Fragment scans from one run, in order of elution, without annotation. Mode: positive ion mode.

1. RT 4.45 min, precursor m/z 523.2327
267.2253 25
307.2769 29
367.3636 24
393.2164 34
445.4689 48
463.3152 72
465.2062 999
505.2375 188
506.0738 32
514.3173 35

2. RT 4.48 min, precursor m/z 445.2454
313.2693 97
385.2514 157
387.3340 121
399.2785 131
409.4693 201
410.3683 105
427.3225 999
428.2806 564
429.1144 307
436.8530 189

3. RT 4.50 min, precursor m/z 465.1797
331.1931 40
377.1272 23
387.2068 623
409.1421 231
433.1982 999

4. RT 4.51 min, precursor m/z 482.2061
297.2007 180
414.2099 30
419.8663 328
421.1296 33
447.3770 26
463.4169 48
464.4946 145
465.2468 999
465.9117 30

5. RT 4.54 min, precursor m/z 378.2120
97.0772 593
99.0532 999
113.0421 547
115.1149 612
123.0612 407
141.1032 441
157.0482 540
322.1930 554
360.2875 814
361.2040 850

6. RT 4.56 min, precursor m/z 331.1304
83.0692 90
101.1000 33
175.0217 713
181.0356 54
227.0703 83
231.1060 406
271.1936 22
275.0627 999
313.2107 103
314.1603 23

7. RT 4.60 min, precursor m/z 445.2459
329.3453 81
339.2836 71
373.3652 57
399.4719 90
410.3150 66
413.4190 69
427.3282 999
428.3250 384
429.2080 250
436.8014 238

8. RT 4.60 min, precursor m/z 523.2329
365.0361 91
409.3185 103
445.1362 85
463.3032 158
465.1876 999
473.3632 163
476.5818 104
504.5413 191
505.4091 301
514.5599 97

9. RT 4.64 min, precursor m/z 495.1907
127.0156 78
179.0469 83
181.0262 232
195.0418 307
209.0576 64
283.1097 137
313.1201 435
369.1826 806
439.1283 999
495.1903 757

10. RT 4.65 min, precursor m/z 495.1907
369.2124 140
402.4264 68
439.1485 999
477.3059 46

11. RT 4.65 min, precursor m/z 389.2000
176.0183 21
231.0797 23
277.0728 35
331.1320 31
332.1342 294
333.1361 999
389.1975 539

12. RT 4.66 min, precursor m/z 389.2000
331.2161 114
332.1956 608
333.1353 999
371.1864 38

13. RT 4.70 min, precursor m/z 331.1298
83.0402 75
101.0982 29
175.0307 643
181.0279 69
227.0480 86
231.0787 360
275.0886 999
313.1992 59

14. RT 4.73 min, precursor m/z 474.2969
169.1227 91
381.3387 71
387.2274 210
397.1930 103
411.1985 81
429.2767 74
439.2694 345
455.4368 221
456.5126 335
457.3155 999

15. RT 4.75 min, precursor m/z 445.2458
229.1855 78
275.1075 64
381.3284 64
387.2746 74
399.3431 152
409.0753 118
427.2752 999
428.3346 433
429.1375 164
439.3411 62

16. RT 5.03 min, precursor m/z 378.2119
111.0512 267
113.1087 369
115.0302 444
123.0358 230
141.0657 306
157.0646 502
248.1817 396
360.3367 999
361.2594 740
369.4023 842

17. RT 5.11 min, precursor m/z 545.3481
444.1650 56
444.9428 136
478.3007 999
482.4609 59
488.1664 540
495.3922 134
527.1243 65
528.0753 38
536.0874 22
545.3454 112

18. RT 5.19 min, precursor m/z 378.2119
99.0213 357
113.0977 217
115.1034 312
123.1598 231
157.1019 278
248.2098 198
354.8731 216
360.2266 450
361.1739 405
369.3984 999

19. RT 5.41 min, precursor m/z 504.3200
97.0642 24
99.0438 21
113.0596 22
319.1103 28
375.1722 774
431.2351 999
487.2974 570

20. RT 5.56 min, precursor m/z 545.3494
273.3354 96
436.1847 64
445.3372 462
446.2627 131
459.0557 999
459.9240 156
478.0501 338
478.7087 187
527.4985 137
536.1974 134

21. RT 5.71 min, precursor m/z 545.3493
435.4954 78
436.5104 113
445.4147 999
446.2978 435
454.3067 130
459.0721 77
473.0376 82
488.7095 91
527.2266 95
536.1171 92

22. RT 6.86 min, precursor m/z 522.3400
184.0912 268
185.1052 115
186.1554 55
502.4072 45
503.4927 510
504.4457 999

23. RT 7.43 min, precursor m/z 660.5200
90.0627 109
133.0859 999
134.0892 375
135.0899 56
177.1120 287
178.1148 115
179.1169 62
221.1389 51
460.2817 100
461.2843 162

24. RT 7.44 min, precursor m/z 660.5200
177.1059 30
416.3002 21
459.3563 407
460.3536 999
461.2803 968
546.7906 24
642.4849 197
643.5152 475

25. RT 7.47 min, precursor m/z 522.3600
184.1058 999
415.1559 114
415.8441 30
504.4276 886

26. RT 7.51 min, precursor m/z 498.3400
104.1068 405
105.1100 133
184.0732 999
185.0769 350
186.0777 174
479.3327 74
480.3349 93
498.3456 335

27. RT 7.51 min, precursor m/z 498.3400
184.1407 237
185.1167 75
479.4051 999
480.2767 166

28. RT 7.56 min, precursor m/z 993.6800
478.4044 147
479.3904 163
480.3834 69
496.5046 931
497.4021 999
498.3093 438
511.3974 79
599.4927 280
600.4756 477
601.4581 250

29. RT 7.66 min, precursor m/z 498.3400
104.1068 432
105.1100 142
184.0733 999
185.0770 375
186.0777 270
480.3347 94
498.3458 248

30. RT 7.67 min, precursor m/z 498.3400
104.1430 103
105.1257 34
184.0955 357
185.0990 132
186.1096 56
478.4375 47
479.4436 999
480.3983 909
481.0949 32

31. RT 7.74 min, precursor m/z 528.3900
104.1068 427
133.0859 30
184.0732 999
258.1101 23
345.3259 21
510.3824 101
528.3930 389

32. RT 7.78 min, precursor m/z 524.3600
184.0770 319
185.0847 115
186.0648 42
504.4670 36
505.4594 999
506.4206 748

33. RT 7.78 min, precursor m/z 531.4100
104.1068 398
105.1101 109
125.0001 20
184.0733 999
185.0770 302
186.0777 152
512.3931 82
513.3951 76

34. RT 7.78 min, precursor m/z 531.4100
184.1102 261
185.1023 86
186.1083 24
511.6897 33
512.5130 999
513.4695 528

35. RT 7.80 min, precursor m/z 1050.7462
104.1068 579
124.9998 21
184.0733 999
258.1100 33
504.3450 97
511.3887 96
522.3557 506
523.3585 41
529.3990 510
530.4015 32

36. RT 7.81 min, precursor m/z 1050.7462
504.3925 150
511.4371 140
522.4105 999
528.7234 79
529.4322 977
536.4069 67
543.4342 78
625.4922 403
631.7067 34
632.5424 384

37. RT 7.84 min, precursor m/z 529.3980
184.0891 288
185.0625 53
511.4532 482
512.4296 999
513.2222 24

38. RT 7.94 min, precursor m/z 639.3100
393.0868 25
394.0895 46
395.0923 32
525.1805 22
526.1837 116
527.1868 208
581.2450 29
582.2464 344
583.2493 999
639.3117 308

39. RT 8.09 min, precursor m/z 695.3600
184.1367 167
307.2674 328
308.2923 119
451.2598 101
565.4262 122
635.4474 269
637.5451 129
676.8795 152
677.5825 694
678.6099 999

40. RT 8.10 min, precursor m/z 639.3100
394.0884 37
395.0922 38
526.1843 91
527.1862 200
582.2463 208
583.2492 999
639.3112 318

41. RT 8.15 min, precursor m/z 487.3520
123.0419 34
155.0102 38
272.2980 27
315.3396 51
317.1801 32
319.1945 57
346.3332 999
429.1906 53
443.3192 510
469.4051 94

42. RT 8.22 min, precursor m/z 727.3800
369.1829 94
557.2110 37
613.2689 312
669.3316 999
727.3854 419

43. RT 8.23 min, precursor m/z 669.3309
181.0261 200
189.0312 37
245.0937 81
283.1095 126
313.1200 317
369.1823 999
501.1442 41
557.2068 521
613.2695 800
669.3314 337

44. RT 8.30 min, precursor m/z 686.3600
395.1988 308
459.3183 134
473.3776 522
609.4496 71
626.4719 117
627.3464 76
628.3588 91
651.3664 208
668.6512 296
669.4980 999

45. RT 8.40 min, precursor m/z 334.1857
97.1149 225
99.0574 193
113.0224 239
115.0344 184
123.1122 169
167.1210 171
169.0740 206
171.1813 192
316.2966 397
317.1871 999

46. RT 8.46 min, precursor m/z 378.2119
97.0577 269
111.1228 261
115.0390 350
151.0718 999
157.0200 287
195.0923 566
319.1440 485
333.2693 399
360.2416 641
361.1804 613

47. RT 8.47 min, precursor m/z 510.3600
104.1437 46
147.0796 28
184.0392 217
191.0690 63
251.1906 43
279.1367 362
297.1376 277
475.3195 578
492.3625 999
493.3982 234

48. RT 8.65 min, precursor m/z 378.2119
95.1281 283
99.0746 374
111.1308 218
113.0239 319
115.0613 389
123.0966 272
157.1291 283
248.2007 362
360.3241 999
361.1794 656

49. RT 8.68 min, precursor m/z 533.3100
403.2756 107
445.3704 89
473.3128 108
475.2972 73
497.4871 236
501.4793 84
514.5986 100
515.4578 999
516.3528 129
524.9019 186

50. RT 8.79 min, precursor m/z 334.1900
101.0934 355
113.0529 218
123.1305 182
156.9861 157
169.1526 341
171.1410 264
215.1400 243
299.2421 172
316.2782 689
317.2545 999

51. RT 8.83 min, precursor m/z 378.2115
99.0272 341
115.1125 349
123.0780 258
141.0776 200
157.0277 269
179.0761 381
248.1288 339
359.2682 275
360.3596 935
361.3126 999

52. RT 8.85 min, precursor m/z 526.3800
104.1069 47
133.0858 26
184.0733 999
185.0770 372
186.0777 276
199.1333 36
283.2625 58
470.1190 25
508.3635 61
526.3818 171

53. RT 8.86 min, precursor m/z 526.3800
184.0838 686
185.0605 284
186.0748 185
283.3143 21
327.2247 51
490.9998 21
506.4047 42
507.4638 168
508.4023 999
509.3879 284

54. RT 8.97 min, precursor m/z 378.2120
97.0633 373
98.9822 503
111.1240 357
113.1098 372
115.0155 333
123.1471 329
157.1234 366
248.1446 423
360.2673 991
361.1721 999

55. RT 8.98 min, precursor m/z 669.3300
181.0260 47
245.0936 32
283.1095 48
313.1197 135
339.1720 24
369.1822 612
383.1985 20
557.2063 346
613.2688 999
669.3306 755

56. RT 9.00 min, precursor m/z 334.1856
97.0564 282
99.1054 209
101.0608 247
113.0864 216
115.1034 210
169.1071 197
171.1832 209
215.1206 208
316.2827 426
317.1347 999

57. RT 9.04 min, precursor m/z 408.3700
209.1229 356
389.4366 41
390.4135 130
391.3518 999

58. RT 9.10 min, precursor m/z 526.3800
104.1068 382
105.1101 124
184.0733 999
185.0770 346
186.0778 208
507.3644 52
508.3669 108
526.3774 233

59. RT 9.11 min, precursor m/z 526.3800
184.1305 209
185.0901 61
507.4637 999
508.3684 213

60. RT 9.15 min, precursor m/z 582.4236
283.2940 218
524.3602 203
565.4061 999

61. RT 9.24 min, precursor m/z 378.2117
99.0724 480
111.1319 241
113.0646 302
115.0794 519
157.0754 273
248.2473 329
318.3001 230
359.4009 410
360.3183 999
361.2021 819

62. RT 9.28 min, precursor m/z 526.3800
104.1068 410
105.1101 148
184.0732 999
185.0769 413
186.0776 283
508.3674 124
526.3765 310

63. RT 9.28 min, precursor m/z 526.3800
184.0374 219
185.0543 89
186.0792 48
506.4292 41
507.4527 401
508.3781 999
509.3668 30
526.3790 52

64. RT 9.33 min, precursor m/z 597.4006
203.1684 21
219.1869 999
467.2384 23
524.3642 51
537.2949 21
578.4713 23
579.6589 121
580.4318 169

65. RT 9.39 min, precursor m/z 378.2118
99.0725 504
101.1295 277
113.1397 348
115.0001 388
123.0953 259
141.1482 307
157.1154 469
248.1464 318
360.3470 999
361.2190 795

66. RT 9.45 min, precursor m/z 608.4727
309.3622 291
590.9365 116
591.5880 999

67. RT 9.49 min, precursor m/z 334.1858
97.0215 332
99.0608 257
101.0835 290
113.1079 274
115.1100 224
169.1497 310
171.1497 246
215.1612 242
316.1539 675
317.1997 999

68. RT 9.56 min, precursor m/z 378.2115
97.1277 427
111.1400 287
113.0620 462
115.0440 497
123.1338 265
157.1250 455
248.2387 289
318.0879 241
360.2717 910
361.2053 999

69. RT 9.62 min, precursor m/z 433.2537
303.3035 35
319.1937 45
321.0345 66
345.2053 47
373.2489 88
387.4025 66
397.3160 130
405.4330 38
415.3347 999
416.3388 338

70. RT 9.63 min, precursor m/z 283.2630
123.0697 32
177.1422 27
223.1844 25
225.1879 20
237.1563 35
247.2175 148
248.2055 144
265.1988 369
266.2408 258
283.2666 999

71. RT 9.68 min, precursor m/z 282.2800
95.1055 30
128.0372 37
149.1348 44
163.1778 48
184.2070 36
198.2193 45
226.2516 38
247.2410 561
264.2383 61
265.2694 999

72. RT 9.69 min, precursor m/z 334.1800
97.0157 295
99.0582 210
101.0472 227
113.0648 206
115.0553 354
171.1047 309
215.1254 205
274.2371 210
316.3215 670
317.2061 999

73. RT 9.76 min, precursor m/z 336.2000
115.1543 108
123.1579 132
222.2367 101
247.9946 127
276.1353 131
278.1769 162
301.2742 134
308.2851 116
318.1883 999
319.1281 631

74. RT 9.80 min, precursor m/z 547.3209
309.3743 261
417.2732 186
459.3670 81
473.3184 83
487.2566 271
489.2899 142
503.2626 93
528.5234 268
529.4607 999
530.3511 387

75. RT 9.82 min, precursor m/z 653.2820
181.0260 74
329.0968 135
369.1821 331
385.1593 37
409.0634 151
447.1693 110
485.0941 35
541.1571 535
597.2187 999
653.2779 398

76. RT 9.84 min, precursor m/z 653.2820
329.1060 22
369.1964 685
447.1817 187
541.2112 80
597.2369 999
597.8558 32
621.3847 23
635.4755 51
636.5655 41

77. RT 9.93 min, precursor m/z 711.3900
123.0414 80
133.0856 45
195.1001 53
237.1094 66
251.1252 44
347.2256 54
369.1819 999
447.1689 274
621.3140 50
653.3358 97

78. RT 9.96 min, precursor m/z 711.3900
369.2137 149
467.3768 51
481.3013 47
581.3041 95
651.3915 83
652.7601 202
653.3871 999
692.6102 43
693.4643 140
694.4158 99

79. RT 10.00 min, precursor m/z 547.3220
309.3137 433
417.3996 201
459.4562 128
487.3252 279
488.4674 86
489.3857 112
511.4591 147
528.6708 470
529.5156 999
530.4721 369

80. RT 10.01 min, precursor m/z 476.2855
347.2330 44
377.1813 52
417.2772 135
419.3810 65
431.3225 85
441.3706 228
442.3008 48
458.3367 92
459.3426 999
460.2924 447

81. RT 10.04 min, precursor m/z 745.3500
615.5075 49
685.6063 46
687.3254 999
701.4307 23
726.7455 40
727.6412 264
728.7187 104

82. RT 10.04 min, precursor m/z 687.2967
147.1170 26
198.9922 281
239.0470 34
275.0236 23
331.0862 322
387.1485 778
519.1097 192
575.1721 909
631.2352 999
687.2972 195

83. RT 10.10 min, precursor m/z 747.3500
547.4050 105
617.4681 122
620.4111 85
687.5392 207
688.4308 296
689.3448 999
728.6985 84
729.5994 436
730.6111 172
738.6189 73

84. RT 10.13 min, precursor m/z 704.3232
184.1473 71
561.4487 56
569.0946 47
651.1159 51
669.3271 51
685.5751 62
686.7114 248
687.3698 885
695.2214 999
696.0872 231

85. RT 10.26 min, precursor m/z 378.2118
97.1170 327
99.0637 635
101.1159 342
112.9504 386
115.0506 419
123.1432 317
157.1533 427
248.2686 341
360.3287 999
361.2434 778

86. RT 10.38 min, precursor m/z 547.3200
417.2831 211
459.4448 119
487.4459 219
489.4373 90
511.5940 120
512.4116 77
528.6052 639
529.5568 999
530.4236 362
538.7903 78

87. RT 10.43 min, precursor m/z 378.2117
99.0365 524
113.0858 238
115.0562 278
141.1151 228
157.0919 277
165.1519 491
248.2845 301
359.3232 288
360.3871 983
361.2302 999

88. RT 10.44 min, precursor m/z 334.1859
97.0668 312
101.1120 415
113.0843 301
115.1529 261
148.9939 218
157.1340 198
169.1476 253
274.0900 195
316.2483 844
317.2454 999

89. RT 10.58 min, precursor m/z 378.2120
97.1092 303
99.1339 634
113.0719 413
115.0861 380
157.1797 392
165.1492 407
248.2267 333
318.3039 291
360.3333 859
361.2097 999

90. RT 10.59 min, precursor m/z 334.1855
97.1174 133
99.1062 113
101.1085 114
149.0259 105
157.1894 107
167.0855 103
169.1651 124
299.2260 223
316.2539 283
317.2638 999

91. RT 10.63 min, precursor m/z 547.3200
417.3491 107
459.2472 78
487.2552 143
489.4465 82
511.4779 74
512.3762 68
528.5674 443
529.5007 999
530.3942 284
538.4301 57

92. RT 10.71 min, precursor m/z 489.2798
377.3177 117
401.1816 107
429.3079 78
431.3959 107
453.4070 74
454.3010 72
470.4082 153
471.3885 999
472.2635 335
480.7042 374

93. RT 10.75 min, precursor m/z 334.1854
97.1228 188
101.0664 132
109.1196 119
149.1171 136
157.1048 159
169.1513 153
171.1286 211
299.1339 242
316.2379 358
317.1991 999

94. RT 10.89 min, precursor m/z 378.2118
97.1278 574
99.0422 638
101.1121 325
113.1469 289
114.9972 539
123.1144 281
141.1225 392
157.0812 464
360.3408 999
361.1606 884

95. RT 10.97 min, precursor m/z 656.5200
133.0860 116
134.0898 25
177.1130 23
311.2946 819
312.2978 999
313.3009 702

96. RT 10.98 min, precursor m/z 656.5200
311.3315 116
312.3393 140
313.3388 97
638.0706 20
638.8510 199
639.5789 999

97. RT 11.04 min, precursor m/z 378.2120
97.0267 411
99.0908 497
111.1349 183
113.1121 303
115.1277 508
123.1086 298
141.0286 246
157.1586 374
360.2301 999
361.1739 556

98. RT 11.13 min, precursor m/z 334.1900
97.0561 313
101.1346 294
113.0921 176
115.0297 210
149.1222 164
169.1509 173
171.0709 211
299.1912 162
316.2607 425
317.2212 999

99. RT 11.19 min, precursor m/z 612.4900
133.0859 89
134.0887 24
194.0312 21
283.2628 52
284.2668 20
311.2943 719
312.2974 999
313.3006 765
357.0673 39
499.3629 20

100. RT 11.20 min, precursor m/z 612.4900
311.3315 120
312.3354 156
313.3357 89
594.5197 599
595.4811 999
596.1078 23

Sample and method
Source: Homo sapiens
Acquired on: LTQ Velos ETD
This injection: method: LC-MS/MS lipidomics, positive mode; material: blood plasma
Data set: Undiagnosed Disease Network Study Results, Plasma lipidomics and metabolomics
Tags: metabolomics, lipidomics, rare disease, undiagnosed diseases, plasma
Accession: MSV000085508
